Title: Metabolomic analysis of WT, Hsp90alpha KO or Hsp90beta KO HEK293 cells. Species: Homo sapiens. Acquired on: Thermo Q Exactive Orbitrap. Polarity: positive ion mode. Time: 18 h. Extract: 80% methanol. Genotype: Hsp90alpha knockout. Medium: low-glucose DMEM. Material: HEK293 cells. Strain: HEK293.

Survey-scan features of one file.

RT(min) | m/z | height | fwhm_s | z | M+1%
0.21 | 102.128 | 2.3e6 | 8 | - | -
0.34 | 102.128 | 2.4e6 | 25 | - | -
0.41 | 81.045 | 1.5e6 | 57 | - | -
0.50 | 125.071 | 6.9e5 | 96 | - | -
0.56 | 102.128 | 2.3e6 | 20 | - | -
0.81 | 83.060 | 1.7e6 | 7 | - | -
0.85 | 74.096 | 4.4e5 | 192 | - | -
1.01 | 83.060 | 1.7e6 | 12 | - | -
1.05 | 102.128 | 2.3e6 | 28 | - | -
1.32 | 81.045 | 1.5e6 | 7 | - | -
1.48 | 102.128 | 2.3e6 | 15 | - | -
1.61 | 102.128 | 2.4e6 | 41 | - | -
1.80 | 542.353 | 1.0e6 | 12 | 1 | 28
1.80 | 498.326 | 9.7e5 | 12 | 1 | 24
1.80 | 528.337 | 8.1e5 | 12 | 1 | 27
1.80 | 586.379 | 5.4e5 | 11 | 1 | 37
1.80 | 556.368 | 4.6e5 | 11 | 1 | 25
1.80 | 600.394 | 4.5e5 | 11 | 1 | 31
1.83 | 384.295 | 3.6e6 | 15 | 1 | 19
1.83 | 484.311 | 1.4e6 | 15 | 1 | 26
1.83 | 440.285 | 1.3e6 | 14 | 1 | 22
1.83 | 470.295 | 4.7e5 | 16 | 1 | 27
1.85 | 83.060 | 3.9e6 | 22 | - | -
1.87 | 354.284 | 6.4e7 | 14 | 1 | 19
1.87 | 415.211 | 1.1e6 | 16 | 1 | 28
1.87 | 426.269 | 9.2e5 | 15 | 1 | 20
1.87 | 382.243 | 8.8e5 | 15 | 1 | 18
1.89 | 432.237 | 7.8e5 | 16 | 1 | 27
2.01 | 298.222 | 4.3e5 | 11 | 1 | 16
2.16 | 83.060 | 2.8e6 | 29 | - | -
2.16 | 81.045 | 1.5e6 | 51 | - | -
2.49 | 324.201 | 4.8e5 | 15 | 1 | 15
2.71 | 114.091 | 6.1e6 | 23 | 1 | 7
2.84 | 81.045 | 1.5e6 | 16 | - | -
2.86 | 267.145 | 1.7e6 | 12 | 1 | 13
2.91 | 81.045 | 1.5e6 | 13 | - | -
2.93 | 124.087 | 1.2e6 | 121 | - | -
3.02 | 125.071 | 7.4e5 | 128 | - | -
3.17 | 298.096 | 2.1e6 | 39 | 1 | 12
3.22 | 102.128 | 2.4e6 | 66 | - | -
3.26 | 81.045 | 1.5e6 | 15 | - | -
3.33 | 123.055 | 1.9e6 | 33 | - | -
3.42 | 102.128 | 2.4e6 | 51 | - | -
3.51 | 167.093 | 9.8e5 | 27 | 1 | 8
3.77 | 83.060 | 2.4e6 | 9 | - | -
3.79 | 134.060 | 5.3e5 | 5 | - | -
3.86 | 134.060 | 6.4e5 | 14 | 1 | 9
3.88 | 170.081 | 1.9e7 | 21 | 1 | 9
3.88 | 83.060 | 2.5e6 | 13 | - | -
3.90 | 152.070 | 2.3e6 | 19 | 1 | 9
4.12 | 81.045 | 1.6e6 | 27 | - | -
4.16 | 83.060 | 2.5e6 | 42 | - | -
4.23 | 246.170 | 7.1e6 | 41 | 1 | 13
4.23 | 168.065 | 4.3e5 | 18 | 1 | 9
4.45 | 81.045 | 1.5e6 | 21 | - | -
4.49 | 102.128 | 2.3e6 | 21 | - | -
4.60 | 125.071 | 6.5e5 | 99 | - | -
4.64 | 124.087 | 9.5e5 | 109 | - | -
4.71 | 102.128 | 2.4e6 | 21 | - | -
4.71 | 81.045 | 1.5e6 | 7 | - | -
4.86 | 234.161 | 3.5e6 | 24 | 1 | 10
4.88 | 232.154 | 7.8e6 | 24 | 1 | 13
4.88 | 102.128 | 2.4e6 | 5 | - | -
4.95 | 81.045 | 1.4e6 | 8 | - | -
5.02 | 102.128 | 2.4e6 | 12 | - | -
5.41 | 102.128 | 2.6e6 | 20 | - | -
5.46 | 136.048 | 1.9e6 | 16 | 1 | 4
5.48 | 114.066 | 1.7e7 | 16 | 1 | 5
5.48 | 227.125 | 1.3e6 | 12 | 1 | 9
5.54 | 115.069 | 5.3e5 | 6 | - | -
5.59 | 125.071 | 5.4e5 | 9 | - | -
5.67 | 218.147 | 5.4e5 | 18 | - | -
5.71 | 218.138 | 1.0e8 | 18 | 1 | 11
5.71 | 83.060 | 3.5e6 | 28 | - | -
5.71 | 240.120 | 1.2e6 | 16 | 1 | 12
5.71 | 124.087 | 8.3e5 | 10 | - | -
5.75 | 114.091 | 6.9e5 | 46 | - | -
5.75 | 108.081 | 4.5e5 | 13 | - | -
5.77 | 158.117 | 1.2e6 | 10 | 1 | 9
5.82 | 125.071 | 5.5e5 | 225 | - | -
5.86 | 102.128 | 2.8e6 | 27 | - | -
5.88 | 83.060 | 2.9e6 | 8 | - | -
5.90 | 95.060 | 4.6e5 | 65 | - | -
5.94 | 102.128 | 2.9e6 | 5 | - | -
5.94 | 81.045 | 1.3e6 | 6 | - | -
6.16 | 108.081 | 4.9e5 | 35 | - | -
6.21 | 178.086 | 6.0e5 | 18 | 1 | 9
6.23 | 102.128 | 3.0e6 | 18 | - | -
6.38 | 74.096 | 4.6e5 | 45 | - | -
6.42 | 262.164 | 8.4e5 | 19 | 1 | 15
6.42 | 166.077 | 4.6e5 | 15 | - | -
6.48 | 166.086 | 8.7e7 | 15 | 1 | 10
6.48 | 120.081 | 6.3e6 | 15 | 1 | 7
6.48 | 81.045 | 1.3e6 | 38 | - | -
6.48 | 207.112 | 8.1e5 | 14 | 1 | 12
6.48 | 234.077 | 6.0e5 | 32 | 1 | 8
6.48 | 190.086 | 4.6e5 | 15 | 1 | 13
6.48 | 534.190 | 4.4e5 | 12 | 1 | 32
6.50 | 83.060 | 2.7e6 | 36 | - | -
6.50 | 210.050 | 2.1e6 | 20 | 1 | 11
